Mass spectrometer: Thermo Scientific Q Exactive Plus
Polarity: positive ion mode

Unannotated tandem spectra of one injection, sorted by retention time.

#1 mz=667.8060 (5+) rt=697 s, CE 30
(237.0760 : 1000);(238.0795 : 142);(243.1517 : 142);(265.1648 : 118);(281.1022 : 394);(283.1749 : 88);(325.1285 : 244);(369.1546 : 146);(413.1812 : 65);(664.2120 : 106);(664.4005 : 177);(664.6013 : 130);(664.7999 : 85);(667.8050 : 110)

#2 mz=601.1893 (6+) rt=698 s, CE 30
(251.6651 : 8);(263.0923 : 8);(265.1644 : 20);(281.1022 : 58);(283.1745 : 14);(299.1393 : 34);(309.1916 : 9);(325.1285 : 34);(327.2010 : 10);(369.1548 : 28);(413.1806 : 14);(415.2531 : 7);(601.1893 : 1000);(635.3842 : 7)

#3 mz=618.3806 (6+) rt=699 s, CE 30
(265.1647 : 302);(273.6781 : 107);(281.1023 : 1000);(282.1056 : 151);(283.1755 : 223);(309.1906 : 160);(325.1286 : 618);(326.1324 : 143);(327.2010 : 130);(353.2178 : 152);(369.1545 : 415);(413.1803 : 204);(457.2082 : 115);(615.7139 : 114)

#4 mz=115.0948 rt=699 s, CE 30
(67.8812 : 1000);(74.8250 : 120);(97.4203 : 203);(97.4272 : 503);(111.2319 : 120)

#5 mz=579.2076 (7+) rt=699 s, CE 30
(281.1021 : 514);(282.1066 : 78);(283.1750 : 113);(309.1911 : 63);(325.1284 : 336);(369.1548 : 220);(385.0919 : 574);(413.1811 : 121);(429.1183 : 1000);(430.1218 : 107);(457.2054 : 65);(473.1442 : 248);(517.1718 : 82);(561.1974 : 231)

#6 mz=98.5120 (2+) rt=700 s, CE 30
(55.0548 : 178);(56.9428 : 124);(57.9355 : 359);(68.8083 : 140);(68.8120 : 162);(70.0656 : 118);(72.9375 : 258);(79.0544 : 245);(81.0702 : 1000);(87.0041 : 277);(90.9474 : 118);(98.5119 : 98);(113.9636 : 211);(131.9744 : 183)

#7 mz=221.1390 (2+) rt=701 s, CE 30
(68.8368 : 977);(79.0547 : 441);(93.0701 : 488);(95.0855 : 791);(105.0701 : 499);(109.1012 : 432);(119.0857 : 706);(123.0802 : 500);(133.1017 : 498);(161.1327 : 841);(165.0913 : 435);(175.1480 : 502);(185.1323 : 573);(203.1434 : 1000)

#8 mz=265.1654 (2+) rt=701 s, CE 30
(67.0233 : 520);(69.0705 : 620);(70.6769 : 493);(74.3881 : 511);(81.0700 : 551);(89.0597 : 563);(97.4257 : 546);(107.0856 : 467);(193.0501 : 1000);(247.1708 : 838);(247.2413 : 502);(275.0891 : 450);(400.3596 : 468);(449.4360 : 491)

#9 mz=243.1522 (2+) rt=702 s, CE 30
(65.1909 : 763);(85.6419 : 741);(87.9243 : 771);(97.4255 : 1000);(100.8911 : 907);(101.8426 : 884);(107.9789 : 767);(154.2525 : 967);(180.8101 : 850);(188.6585 : 734);(248.7897 : 865);(256.5335 : 791);(294.5688 : 940);(449.7680 : 913)

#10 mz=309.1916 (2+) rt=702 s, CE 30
(59.0497 : 549);(67.0548 : 255);(89.0595 : 401);(95.0853 : 337);(97.4251 : 1000);(107.0858 : 341);(131.0850 : 275);(133.0856 : 258);(149.0236 : 545);(193.0496 : 265);(231.1017 : 426);(273.1850 : 564);(291.1226 : 797);(291.1960 : 233)

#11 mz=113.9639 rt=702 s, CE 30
(50.6402 : 153);(68.1684 : 1000);(86.0647 : 142);(97.4234 : 449)

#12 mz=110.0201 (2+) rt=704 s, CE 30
(68.8783 : 1000);(97.4241 : 536);(131.7756 : 255);(168.4653 : 297);(210.5808 : 264)

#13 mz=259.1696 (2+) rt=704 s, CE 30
(55.0548 : 190);(57.0705 : 452);(60.0813 : 184);(69.0705 : 209);(71.0859 : 225);(81.0703 : 203);(85.0286 : 1000);(88.0392 : 355);(95.0857 : 203);(97.4209 : 245);(97.4277 : 459);(121.1010 : 164);(162.1127 : 276);(447.2491 : 246)

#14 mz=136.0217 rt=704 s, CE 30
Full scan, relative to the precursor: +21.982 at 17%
(68.1279 : 417);(68.1318 : 1000);(69.3825 : 182);(74.9170 : 186);(78.0782 : 189);(85.3213 : 186);(85.5029 : 200);(97.4224 : 632);(97.4287 : 412);(136.0213 : 564)

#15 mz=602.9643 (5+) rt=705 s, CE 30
(221.1385 : 853);(237.0761 : 799);(243.1518 : 280);(251.6648 : 157);(265.1646 : 190);(281.1023 : 1000);(282.1055 : 149);(283.1757 : 245);(307.1177 : 178);(325.1287 : 755);(327.2025 : 161);(369.1543 : 402);(413.1806 : 251);(599.5624 : 137)

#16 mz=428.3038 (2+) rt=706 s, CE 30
(73.0289 : 167);(87.0442 : 191);(89.0598 : 1000);(110.0361 : 245);(117.0910 : 707);(133.0858 : 629);(149.0237 : 159);(175.1329 : 178);(177.1124 : 181);(193.0498 : 320);(237.0759 : 219);(385.0923 : 158);(415.2537 : 149);(664.4498 : 149)

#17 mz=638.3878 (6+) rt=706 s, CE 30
(263.0917 : 131);(265.1647 : 277);(281.1024 : 1000);(282.1062 : 137);(283.1756 : 211);(307.1185 : 131);(325.1287 : 719);(326.1313 : 114);(327.2017 : 153);(353.2165 : 112);(369.1550 : 380);(413.1800 : 242);(635.3861 : 135);(638.3857 : 189)

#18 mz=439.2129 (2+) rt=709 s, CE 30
(89.0598 : 175);(133.0859 : 68);(184.0443 : 268);(184.5462 : 59);(193.0495 : 69);(206.0575 : 1000);(206.5592 : 206);(325.1285 : 195);(325.6298 : 76);(347.1418 : 181);(347.6432 : 66);(385.0922 : 100);(429.1184 : 70);(473.1434 : 58)

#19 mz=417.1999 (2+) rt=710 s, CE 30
(67.9062 : 275);(81.0701 : 205);(89.0598 : 214);(95.0854 : 157);(97.4256 : 202);(107.0855 : 143);(184.0444 : 251);(206.0574 : 1000);(206.5589 : 271);(303.1157 : 176);(325.1283 : 246);(371.2418 : 206);(381.3161 : 154);(399.3265 : 285)

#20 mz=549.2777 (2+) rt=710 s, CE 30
(87.0441 : 118);(88.0231 : 126);(89.0597 : 581);(110.0362 : 595);(133.0858 : 356);(149.0233 : 392);(177.1121 : 128);(193.0494 : 1000);(206.0574 : 188);(237.0757 : 462);(385.0915 : 325);(427.2252 : 109);(429.1180 : 277);(435.7384 : 152)

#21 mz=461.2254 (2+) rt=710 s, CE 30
(89.0597 : 238);(133.0858 : 108);(184.0441 : 251);(193.0493 : 68);(206.0573 : 1000);(206.5590 : 205);(325.1279 : 112);(347.1411 : 183);(347.6428 : 72);(355.6551 : 71);(369.1544 : 136);(385.0915 : 143);(429.1178 : 64);(473.1431 : 71)

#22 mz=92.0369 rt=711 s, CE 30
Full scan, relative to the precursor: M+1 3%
(52.0188 : 1000);(59.9309 : 247);(68.0590 : 121);(89.0019 : 964)

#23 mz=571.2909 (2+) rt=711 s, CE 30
(87.0441 : 156);(88.0231 : 120);(89.0597 : 660);(110.0362 : 549);(133.0858 : 415);(149.0233 : 374);(177.1121 : 134);(193.0494 : 1000);(206.0574 : 263);(237.0757 : 490);(385.0915 : 337);(429.1179 : 407);(457.7516 : 128);(553.7723 : 138)

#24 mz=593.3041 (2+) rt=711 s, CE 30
(87.0441 : 250);(89.0597 : 932);(110.0361 : 692);(133.0858 : 617);(149.0233 : 422);(177.1120 : 241);(180.1017 : 239);(193.0494 : 1000);(206.0574 : 315);(237.0756 : 490);(303.1703 : 253);(385.0915 : 444);(429.1178 : 506);(575.7849 : 157)

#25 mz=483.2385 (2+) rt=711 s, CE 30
(89.0597 : 287);(117.0909 : 150);(133.0857 : 128);(162.1125 : 146);(184.0442 : 266);(193.0495 : 91);(206.0574 : 1000);(206.5589 : 202);(347.1414 : 136);(369.1543 : 193);(377.6670 : 93);(385.0912 : 139);(391.1670 : 100);(429.1183 : 82)

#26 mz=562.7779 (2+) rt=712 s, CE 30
(87.0441 : 253);(88.0232 : 163);(89.0597 : 911);(110.0362 : 771);(133.0858 : 619);(149.0234 : 448);(177.1122 : 260);(184.0443 : 202);(193.0495 : 1000);(206.0576 : 600);(237.0759 : 481);(281.1022 : 145);(385.0917 : 285);(429.1182 : 325)

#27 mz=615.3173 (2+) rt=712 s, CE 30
(87.0442 : 270);(89.0598 : 1000);(110.0362 : 664);(133.0859 : 713);(149.0235 : 373);(177.1121 : 274);(184.0442 : 171);(193.0495 : 973);(206.0576 : 506);(237.0759 : 462);(385.0918 : 442);(429.1181 : 660);(473.1445 : 122);(597.7984 : 181)

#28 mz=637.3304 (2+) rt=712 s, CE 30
(88.0232 : 160);(89.0598 : 1000);(102.0675 : 139);(110.0362 : 648);(133.0859 : 751);(149.0234 : 383);(177.1121 : 296);(184.0443 : 201);(193.0495 : 773);(206.0575 : 493);(221.1385 : 133);(237.0759 : 378);(385.0918 : 372);(429.1181 : 510)

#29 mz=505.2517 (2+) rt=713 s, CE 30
(89.0597 : 407);(110.0362 : 94);(133.0859 : 177);(184.0443 : 261);(193.0493 : 108);(206.0575 : 1000);(206.5591 : 210);(347.1418 : 104);(369.1541 : 142);(385.0912 : 158);(391.1673 : 121);(399.6805 : 98);(429.1192 : 92);(473.1441 : 79)

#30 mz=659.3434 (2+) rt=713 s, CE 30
(102.0675 : 203);(110.0362 : 728);(133.0859 : 1000);(149.0235 : 362);(177.1122 : 433);(184.0443 : 215);(193.0496 : 766);(206.0576 : 621);(221.1385 : 196);(237.0759 : 396);(281.1022 : 147);(385.0918 : 412);(429.1183 : 639);(473.1440 : 150)
